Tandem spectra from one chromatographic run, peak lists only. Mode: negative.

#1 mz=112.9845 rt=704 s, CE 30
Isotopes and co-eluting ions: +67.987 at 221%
# dominant (> 50 %)
59.061	66.967	68.994	85.028

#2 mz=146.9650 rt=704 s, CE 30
# dominant (> 50 %)
61.987
# minor (≤ 10 %)
87.924	102.948

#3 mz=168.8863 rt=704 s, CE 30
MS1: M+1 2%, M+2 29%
# dominant (> 50 %)
122.893
# minor (≤ 10 %)
61.987

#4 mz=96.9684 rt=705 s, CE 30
# dominant (> 50 %)
78.958
# intermediate (10–50 %)
96.968

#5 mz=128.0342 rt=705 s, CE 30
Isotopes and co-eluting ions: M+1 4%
# dominant (> 50 %)
128.034
# minor (≤ 10 %)
52.571	69.181	72.819	84.783	92.591	108.737	121.528	122.695

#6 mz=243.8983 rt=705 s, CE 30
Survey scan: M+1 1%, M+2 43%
# dominant (> 50 %)
61.987
# intermediate (10–50 %)
103.919	197.907	215.920	243.899
# minor (≤ 10 %)
105.924	149.912	151.917	195.906	213.916

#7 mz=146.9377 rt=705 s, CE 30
# dominant (> 50 %)
61.987
# minor (≤ 10 %)
87.924	102.948

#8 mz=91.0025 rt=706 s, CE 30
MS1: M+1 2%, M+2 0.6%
# dominant (> 50 %)
53.235

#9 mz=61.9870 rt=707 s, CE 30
# dominant (> 50 %)
61.987

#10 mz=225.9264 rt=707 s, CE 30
# dominant (> 50 %)
61.987	225.927

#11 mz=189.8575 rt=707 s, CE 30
# dominant (> 50 %)
143.864
# intermediate (10–50 %)
61.987	161.875	189.858

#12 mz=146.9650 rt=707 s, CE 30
# dominant (> 50 %)
61.987
# minor (≤ 10 %)
102.948

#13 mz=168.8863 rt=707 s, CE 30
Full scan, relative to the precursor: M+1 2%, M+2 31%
# dominant (> 50 %)
122.893
# minor (≤ 10 %)
61.987

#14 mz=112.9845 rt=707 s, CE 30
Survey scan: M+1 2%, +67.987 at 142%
# dominant (> 50 %)
57.487	61.397	63.335	68.995	100.716

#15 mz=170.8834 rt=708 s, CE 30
# dominant (> 50 %)
124.890
# minor (≤ 10 %)
61.987

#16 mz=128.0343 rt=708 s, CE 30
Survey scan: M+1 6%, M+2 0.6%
# dominant (> 50 %)
128.034
# minor (≤ 10 %)
57.176	74.989	82.029

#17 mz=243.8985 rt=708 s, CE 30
# dominant (> 50 %)
61.987
# intermediate (10–50 %)
103.919	197.906	215.920	243.899
# minor (≤ 10 %)
105.917	105.923	149.913	151.917	195.906	213.915

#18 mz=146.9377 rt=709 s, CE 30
# dominant (> 50 %)
61.987
# minor (≤ 10 %)
102.948

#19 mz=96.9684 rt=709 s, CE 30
# dominant (> 50 %)
78.958
# intermediate (10–50 %)
96.969

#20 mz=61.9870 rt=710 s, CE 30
# dominant (> 50 %)
61.987

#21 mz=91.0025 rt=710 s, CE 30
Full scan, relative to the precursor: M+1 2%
# dominant (> 50 %)
53.970	83.522	83.529

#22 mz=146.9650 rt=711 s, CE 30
# dominant (> 50 %)
61.987
# minor (≤ 10 %)
102.948

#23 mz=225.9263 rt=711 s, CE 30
# dominant (> 50 %)
61.987	225.926

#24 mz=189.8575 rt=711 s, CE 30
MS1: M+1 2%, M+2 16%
# dominant (> 50 %)
143.864
# intermediate (10–50 %)
61.987	161.875	189.858

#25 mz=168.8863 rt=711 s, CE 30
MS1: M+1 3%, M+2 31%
# dominant (> 50 %)
122.893
# minor (≤ 10 %)
61.987

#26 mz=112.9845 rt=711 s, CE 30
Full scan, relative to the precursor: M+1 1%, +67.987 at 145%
# dominant (> 50 %)
63.275	70.210	74.742

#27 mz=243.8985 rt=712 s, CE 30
# dominant (> 50 %)
61.987
# intermediate (10–50 %)
103.919	197.906	215.920	243.899
# minor (≤ 10 %)
105.917	105.924	149.913	151.917	195.905	213.917

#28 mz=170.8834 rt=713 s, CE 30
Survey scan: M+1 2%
# dominant (> 50 %)
124.890
# minor (≤ 10 %)
61.987

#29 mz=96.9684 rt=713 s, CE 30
# dominant (> 50 %)
78.958
# intermediate (10–50 %)
96.968

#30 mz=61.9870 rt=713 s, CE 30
# dominant (> 50 %)
61.987

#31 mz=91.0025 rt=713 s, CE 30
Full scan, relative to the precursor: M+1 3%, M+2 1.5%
# dominant (> 50 %)
71.673

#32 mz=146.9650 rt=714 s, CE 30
# dominant (> 50 %)
61.987
# minor (≤ 10 %)
102.948

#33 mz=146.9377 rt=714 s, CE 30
# dominant (> 50 %)
61.987
# minor (≤ 10 %)
102.948

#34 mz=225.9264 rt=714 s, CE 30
# dominant (> 50 %)
61.987	225.926

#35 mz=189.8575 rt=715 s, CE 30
# dominant (> 50 %)
143.864
# intermediate (10–50 %)
61.987	161.875	189.858

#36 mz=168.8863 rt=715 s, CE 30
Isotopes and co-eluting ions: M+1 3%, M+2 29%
# dominant (> 50 %)
122.893
# minor (≤ 10 %)
61.987

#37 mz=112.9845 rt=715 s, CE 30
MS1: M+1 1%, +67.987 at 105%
# dominant (> 50 %)
68.994	71.972	94.614	100.605	110.346

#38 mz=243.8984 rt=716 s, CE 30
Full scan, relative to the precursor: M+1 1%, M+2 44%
# dominant (> 50 %)
61.987	197.906
# intermediate (10–50 %)
103.919	215.921	243.899
# minor (≤ 10 %)
105.917	105.924	149.912	151.917	195.906	213.916	218.019

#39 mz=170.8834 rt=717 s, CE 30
# dominant (> 50 %)
124.890
# minor (≤ 10 %)
61.987

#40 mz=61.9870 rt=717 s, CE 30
# dominant (> 50 %)
61.987

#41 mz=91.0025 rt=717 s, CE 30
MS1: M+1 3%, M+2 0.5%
# dominant (> 50 %)
63.601	68.028	84.841

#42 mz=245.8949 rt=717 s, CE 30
# dominant (> 50 %)
61.987
# intermediate (10–50 %)
199.901	245.895

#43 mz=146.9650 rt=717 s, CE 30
# dominant (> 50 %)
61.987
# minor (≤ 10 %)
102.947

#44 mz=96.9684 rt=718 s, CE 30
# dominant (> 50 %)
78.958
# intermediate (10–50 %)
96.968

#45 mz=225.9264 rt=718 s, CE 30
# dominant (> 50 %)
61.987	225.926

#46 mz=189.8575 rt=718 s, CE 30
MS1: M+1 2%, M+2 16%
# dominant (> 50 %)
143.864
# intermediate (10–50 %)
61.987	161.875	189.858

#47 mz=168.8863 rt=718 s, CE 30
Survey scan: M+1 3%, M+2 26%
# dominant (> 50 %)
122.893
# minor (≤ 10 %)
61.987

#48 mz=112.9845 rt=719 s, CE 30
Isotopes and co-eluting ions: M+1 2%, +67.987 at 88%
# dominant (> 50 %)
53.150	67.218	69.306	70.072	75.821	85.028

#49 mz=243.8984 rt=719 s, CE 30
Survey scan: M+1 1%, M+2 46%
# dominant (> 50 %)
61.987	197.906
# intermediate (10–50 %)
103.919	215.920	243.899
# minor (≤ 10 %)
105.917	105.924	149.912	151.915	195.906	213.917

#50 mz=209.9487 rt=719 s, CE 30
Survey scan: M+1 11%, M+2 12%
# dominant (> 50 %)
61.987	209.949

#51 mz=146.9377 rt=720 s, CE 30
# dominant (> 50 %)
61.987
# minor (≤ 10 %)
102.947

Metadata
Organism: Arabidopsis thaliana
Acquired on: Thermo Q Exactive HF hybrid Orbitrap
Preparation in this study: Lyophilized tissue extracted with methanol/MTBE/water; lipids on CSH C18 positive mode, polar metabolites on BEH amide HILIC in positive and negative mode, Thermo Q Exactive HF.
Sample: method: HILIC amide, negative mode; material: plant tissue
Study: Arabidopsis Nit1 knockout metabolomics
Repository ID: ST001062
